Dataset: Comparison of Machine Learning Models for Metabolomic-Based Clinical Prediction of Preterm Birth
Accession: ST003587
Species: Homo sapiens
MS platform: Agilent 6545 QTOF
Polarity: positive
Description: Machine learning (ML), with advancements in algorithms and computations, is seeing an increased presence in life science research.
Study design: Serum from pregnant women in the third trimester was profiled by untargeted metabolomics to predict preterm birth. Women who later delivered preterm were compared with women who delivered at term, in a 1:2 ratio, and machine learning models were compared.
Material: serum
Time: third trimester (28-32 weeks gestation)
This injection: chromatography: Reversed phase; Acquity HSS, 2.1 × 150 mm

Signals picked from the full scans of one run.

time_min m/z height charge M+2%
5.34 450.241 8.4e2 - -
5.34 267.156 1.5e3 1 -
5.34 327.176 6.5e2 - -
5.35 223.094 3.3e3 1 -
5.35 231.023 2.1e3 - -
5.35 209.114 1.4e3 - -
5.35 197.078 1.0e3 - -
5.36 245.114 2.4e3 1 -
5.36 325.124 2.5e3 1 -
5.37 249.109 1.7e3 - -
5.37 719.444 5.6e2 - -
5.38 293.135 1.0e3 - -
5.38 275.088 5.9e2 - -
5.38 125.541 1.9e3 - -
5.38 153.091 1.9e3 - -
5.38 163.073 7.8e2 - -
5.38 208.064 5.6e2 - -
5.39 167.038 8.8e2 - -
5.39 215.065 4.0e3 1 -
5.39 385.158 5.4e2 - -
5.40 218.211 2.9e3 1 -
5.40 209.048 1.8e3 - -
5.40 277.141 8.5e2 - -
5.41 207.099 2.1e3 - -
5.41 331.171 6.0e2 - -
5.41 472.255 5.8e2 - -
5.41 272.185 1.5e3 - -
5.41 171.101 1.3e3 - -
5.42 197.117 1.4e3 - -
5.42 250.074 5.6e2 - -
5.42 213.120 7.4e2 - -
5.43 630.740 1.7e3 2 -
5.43 305.135 5.7e2 - -
5.43 524.310 5.6e2 - -
5.43 638.723 3.4e3 2 -
5.43 619.750 3.0e3 2 -
5.43 641.732 5.5e2 2 -
5.44 183.101 6.8e2 - -
5.44 523.307 2.3e3 - -
5.45 101.043 1.1e3 - -
5.45 107.070 8.4e2 - -
5.45 121.557 5.7e2 - -
5.45 247.087 1.4e3 - -
5.45 493.260 8.0e2 - -
5.45 145.017 7.1e2 - -
5.46 373.182 1.0e3 - -
5.47 425.300 2.2e3 1 -
5.47 221.078 2.0e3 - -
5.47 283.114 1.2e3 - -
5.47 494.267 7.5e2 - -
5.48 279.120 1.9e3 1 -
5.48 359.008 8.4e2 - -
5.48 293.140 7.3e2 - -
5.48 241.705 5.2e2 - -
5.48 223.169 1.1e3 - -
5.49 182.190 1.2e3 - -
5.49 608.376 5.4e2 - -
5.49 123.081 3.0e3 1 -
5.49 287.146 2.6e3 1 -
5.49 241.204 1.5e3 - -
5.49 213.050 1.3e3 - -
5.50 343.171 1.6e3 - -
5.50 109.064 6.5e2 - -
5.50 273.168 1.5e3 - -
5.50 214.143 7.9e2 - -
5.51 253.104 1.2e3 - -
5.51 125.096 1.0e3 - -
5.52 227.059 1.8e3 - -
5.52 139.007 8.7e2 - -
5.52 268.085 5.9e2 - -
5.52 180.033 5.3e2 - -
5.52 208.086 5.3e2 - -
5.52 253.140 3.1e3 1 -
5.52 211.094 2.1e3 - -
5.52 134.547 2.1e3 - -
5.52 233.076 1.7e3 - -
5.52 309.166 7.0e2 - -
5.52 497.308 6.2e2 - -
5.53 567.333 1.6e3 1 -
5.54 223.094 2.0e3 - -
5.54 215.127 8.3e2 - -
5.54 299.182 5.7e2 - -
5.55 277.103 5.3e2 - -
5.56 291.119 7.2e2 - -
5.56 329.156 5.8e2 - -
5.57 225.146 7.3e2 - -
5.57 154.123 6.3e2 - -
5.57 137.054 5.8e2 - -
5.57 375.197 8.0e2 - -
5.58 538.293 5.4e2 - -
5.58 160.991 2.6e3 - -
5.58 269.135 2.6e3 1 -
5.58 202.017 1.6e3 - -
5.58 241.104 1.2e3 - -
5.58 90.507 9.8e2 - -
5.58 208.035 9.7e2 - -
5.58 157.084 5.2e2 - -
5.59 283.151 2.0e3 - -
5.59 101.060 1.2e3 - -
5.59 213.073 6.1e2 - -
5.59 239.125 1.5e3 - -
5.60 197.114 1.4e3 - -
5.60 235.154 1.3e3 - -
5.61 331.151 9.1e2 - -
5.61 208.130 6.3e2 - -
5.62 271.115 3.3e3 - -
5.62 205.084 3.3e3 1 -
5.62 237.109 1.9e3 - -
5.62 281.099 1.7e3 - -
5.62 245.174 8.0e2 - -
5.62 403.229 5.9e2 - -
5.63 71.085 1.1e3 - -
5.63 351.110 9.1e2 - -
5.63 156.068 6.3e2 - -
5.63 212.098 5.4e2 - -
5.63 313.141 5.2e2 - -
5.63 188.000 1.7e3 - -
5.63 202.113 1.3e3 - -
5.63 611.359 8.9e2 1 -
5.63 117.091 7.7e2 - -
5.63 345.187 7.5e2 - -
5.63 319.150 7.3e2 - -
5.63 112.991 7.1e2 - -
5.63 86.518 6.9e2 - -
5.63 434.158 6.1e2 - -
5.63 238.142 5.7e2 - -
5.63 209.079 5.5e2 - -
5.64 191.127 3.6e3 1 -
5.64 217.081 2.3e3 - -
5.64 172.028 2.3e3 - -
5.64 235.092 1.8e3 - -
5.64 465.199 1.5e3 - -
5.64 218.087 7.3e2 - -
5.64 377.046 6.0e2 - -
5.64 405.204 5.4e2 - -
5.64 292.070 3.2e3 1 -
5.64 99.080 2.9e3 - -
5.64 161.065 1.5e3 - -
5.64 109.101 1.1e3 - -
5.64 211.101 9.3e2 - -
5.64 482.190 8.8e2 - -
5.64 201.096 8.4e2 - -
5.64 307.151 7.1e2 - -
5.64 126.549 6.4e2 - -
5.64 296.155 6.2e2 - -
5.65 285.065 7.6e2 - -
5.65 136.056 7.0e2 - -
5.65 303.119 6.5e2 - -
5.66 275.099 2.1e3 - -
5.66 177.088 2.7e3 1 -
5.66 184.206 1.3e3 - -
5.66 419.224 1.1e3 - -
5.67 186.221 1.4e3 - -
5.67 191.031 8.8e2 - -
5.67 188.107 6.8e2 - -
5.68 234.112 3.0e3 - -
5.68 273.120 1.0e3 - -
5.68 235.130 1.0e3 - -
5.69 267.119 2.0e3 - -
5.69 122.097 9.4e2 - -
5.69 142.122 8.7e2 - -
5.69 205.133 6.2e2 - -
5.70 181.120 1.1e3 - -
5.70 220.130 7.2e2 - -
5.73 207.159 1.3e3 - -
5.73 494.300 1.1e3 - -
5.74 267.156 9.2e2 - -
5.74 280.164 6.9e2 - -
5.75 176.071 6.1e2 - -
5.76 245.174 3.1e3 1 -
5.76 153.127 9.1e2 - -
5.76 135.117 6.5e2 - -
5.77 151.070 1.1e3 - -
5.77 463.250 1.1e3 - -
5.77 224.126 6.7e2 - -
5.78 355.125 2.5e3 1 -
5.78 301.117 8.5e2 - -
5.78 310.200 2.3e3 1 -
5.78 98.984 1.1e3 - -
5.78 227.125 5.6e2 - -
5.79 183.078 2.9e3 - -
5.80 357.187 2.9e3 1 -
5.81 164.070 1.1e3 - -
5.81 309.130 6.7e2 - -
5.81 200.128 1.6e3 - -
5.81 265.104 9.4e2 - -
5.81 507.275 6.8e2 - -
5.82 241.141 1.7e3 - -
5.82 314.232 1.3e3 - -
5.82 274.141 1.3e3 - -
5.82 538.326 9.2e2 - -
5.82 239.161 8.9e2 - -
5.82 269.099 7.8e2 - -
5.82 251.088 2.6e3 - -
5.82 205.083 1.8e3 1 -
5.82 281.135 8.4e2 - -
5.82 300.216 7.0e2 - -
5.82 327.176 5.3e2 - -
5.83 359.007 9.4e2 - -
5.83 309.161 5.5e2 - -
5.84 311.146 1.1e3 - -
5.84 225.110 1.0e3 - -
5.84 218.589 9.2e2 - -
5.84 296.107 9.1e2 - -
5.84 246.130 8.5e2 - -
5.84 327.142 8.0e2 - -
5.84 202.113 3.4e3 - -
5.84 229.076 2.0e3 - -
5.84 345.157 9.2e2 - -
5.84 331.617 6.7e2 - -
5.84 332.119 5.6e2 - -
5.84 314.148 5.4e2 2 -
5.84 469.192 5.3e2 - -
5.84 339.094 5.3e2 - -
5.85 343.067 2.9e3 1 -
5.85 155.038 2.8e3 - -
5.85 281.098 2.6e3 1 -
5.85 337.093 2.6e3 - -
5.85 107.966 2.6e3 - -
5.85 360.056 2.4e3 - -
5.85 223.048 2.4e3 - -
5.85 297.061 2.0e3 - -
5.85 219.089 1.7e3 2 -
5.85 291.051 1.6e3 - -
5.85 313.148 1.3e3 2 -
5.85 455.170 8.3e2 - -
5.85 456.141 7.5e2 - -
5.85 190.001 7.5e2 - -
5.85 303.081 6.7e2 - -
5.85 428.044 6.6e2 - -
5.85 462.023 5.2e2 - -
5.85 218.087 3.9e3 - -
5.85 212.098 3.5e3 2 -
5.85 425.211 3.4e3 1 -
5.85 321.121 3.0e3 1 -
5.85 235.092 2.6e3 - -
5.85 419.194 2.3e3 1 -
5.85 377.046 1.6e3 - -
5.85 324.135 1.3e3 2 -
5.85 117.091 1.1e3 - -
5.85 273.070 9.5e2 - -
5.85 243.941 7.0e2 - -
5.85 220.086 6.6e2 - -
5.85 189.050 6.6e2 - -
5.85 550.177 6.4e2 - -
5.85 533.186 6.3e2 - -
5.85 231.107 6.2e2 - -
5.85 334.137 6.0e2 - -
5.85 259.100 5.9e2 - -
5.85 432.163 5.5e2 - -
5.85 365.048 5.4e2 - -
5.86 188.000 3.0e3 - -
5.86 71.085 1.7e3 - -
5.86 140.068 7.5e2 - -
5.86 567.166 6.0e2 - -
5.86 263.057 5.6e2 - -
5.86 161.065 1.5e3 - -
5.86 403.228 1.1e3 - -
5.87 202.614 1.1e3 - -
5.87 203.065 9.0e2 - -
5.87 203.109 8.3e2 - -
5.87 375.234 3.2e3 1 -
5.88 581.349 2.5e3 - -
5.88 237.109 1.6e3 - -
5.88 253.104 5.6e2 - -
5.88 217.083 5.5e2 - -
5.89 172.028 3.1e3 - -
5.89 136.056 1.5e3 - -
5.89 241.104 3.2e3 1 -
5.89 283.151 1.9e3 1 -
5.89 329.192 1.8e3 1 -
5.89 196.131 8.8e2 - -
5.90 274.658 1.1e3 2 -
5.90 156.068 9.7e2 - -
5.90 129.091 8.0e2 - -
5.90 582.352 6.5e2 - -
5.90 404.194 6.1e2 - -
5.90 125.096 5.8e2 - -
5.91 112.991 8.6e2 - -
5.91 179.599 1.2e3 - -
5.91 290.044 8.5e2 - -
5.91 86.518 6.0e2 - -
5.92 156.138 8.4e2 - -
5.92 105.052 7.4e2 - -
5.92 355.125 3.8e3 1 -
5.92 207.099 3.4e3 1 -
5.92 156.050 5.4e2 - -
5.94 279.156 2.9e3 1 -
5.94 251.125 2.2e3 - -
5.94 229.141 1.4e3 - -
5.94 301.117 9.7e2 - -
5.94 551.302 7.3e2 - -
5.94 273.167 1.3e3 - -
5.94 626.378 5.2e2 - -
5.95 179.105 1.5e3 - -
5.95 233.078 2.2e3 - -
5.95 374.214 9.7e2 - -
5.96 625.375 1.9e3 - -
5.96 299.141 5.8e2 - -
5.96 293.135 1.6e3 1 -
5.97 223.130 2.5e3 - -
5.97 289.140 7.0e2 - -
5.97 231.060 6.1e2 - -
5.98 287.182 1.6e3 - -
5.98 152.016 1.3e3 - -
5.98 195.099 1.2e3 - -
5.98 420.263 9.5e2 - -
5.98 139.112 6.5e2 - -
5.99 209.079 1.3e3 - -
6.00 144.139 2.1e3 - -
6.00 224.127 6.2e2 - -
6.02 669.401 8.6e2 1 -
6.02 295.151 1.3e3 - -
6.03 346.195 6.5e2 - -
6.03 595.328 5.6e2 - -
6.03 280.018 9.6e2 - -
6.03 257.136 5.5e2 - -
6.04 149.024 2.6e3 - -
6.05 271.151 1.6e3 - -
6.05 217.047 8.6e2 - -
6.05 239.029 7.5e2 - -
6.05 181.122 1.4e3 - -
6.07 261.107 1.3e3 - -
6.07 464.290 1.1e3 - -
6.07 177.148 9.2e2 - -
6.07 128.564 5.7e2 - -
6.08 309.130 1.6e3 - -
6.09 223.093 1.2e3 - -
6.09 368.209 9.5e2 - -
6.09 163.568 8.1e2 - -
6.10 229.143 3.2e3 1 -
6.10 291.118 1.0e3 - -
6.10 142.122 6.1e2 - -
6.10 237.146 1.5e3 - -
6.10 143.054 6.6e2 - -
6.10 247.153 6.4e2 - -
6.11 317.192 9.0e2 - -
6.11 236.127 8.9e2 - -
6.11 244.026 6.0e2 - -
6.11 222.045 5.5e2 - -
6.11 251.125 2.6e3 1 -
6.11 239.162 1.6e3 - -
6.11 315.156 1.0e3 - -
6.11 172.133 7.9e2 - -
6.11 253.104 6.9e2 - -
6.12 508.316 1.2e3 - -
6.12 265.104 5.3e2 - -
6.13 283.151 2.8e3 1 -
6.14 178.086 3.9e3 1 -
6.14 253.140 1.9e3 1 -
6.14 255.120 1.5e3 - -
6.14 225.110 9.8e2 - -
6.15 390.221 7.7e2 - -
6.16 202.099 1.2e3 - -
6.16 204.099 3.6e3 1 -
6.18 285.095 9.6e2 - -
6.19 125.096 1.1e3 - -
6.19 477.265 6.9e2 - -
6.20 303.119 2.3e3 1 -
6.20 211.094 1.6e3 - -
6.20 134.547 7.1e2 - -
6.21 347.159 1.1e3 - -
6.21 233.076 6.0e2 - -
6.21 552.342 1.1e3 - -
6.21 325.161 7.1e2 - -
6.22 209.114 1.5e3 - -
6.22 265.140 1.1e3 - -
6.23 412.235 7.3e2 - -
6.23 233.114 3.8e3 1 -
6.23 209.079 1.1e3 - -
6.23 361.218 6.6e2 - -
6.23 241.119 5.9e2 - -
6.23 238.109 5.6e2 - -
6.24 357.187 2.4e3 1 -
6.24 236.128 1.1e3 - -
6.24 241.140 1.5e3 - -
6.26 239.161 2.3e3 1 -
6.27 180.047 1.9e3 - -
6.27 305.135 1.3e3 - -
6.27 231.099 1.0e3 - -
6.27 237.109 3.4e3 - -
6.28 225.146 7.4e2 - -
6.28 183.149 5.5e2 - -
6.28 596.368 9.2e2 - -
6.29 197.078 2.3e3 - -
6.30 521.291 8.9e2 - -
6.30 640.394 7.8e2 - -
6.31 227.128 1.4e3 - -
6.31 289.102 1.2e3 - -
6.32 249.109 2.1e3 - -
6.32 291.120 6.7e2 - -
6.32 105.033 6.7e2 - -
6.32 639.391 2.9e3 - -
6.32 255.119 2.0e3 - -
6.32 285.166 5.8e2 - -
6.33 223.093 1.3e3 - -
6.33 302.031 5.7e2 - -
6.33 242.174 6.1e2 - -
6.34 235.130 3.0e3 1 -
6.34 326.982 6.0e2 - -
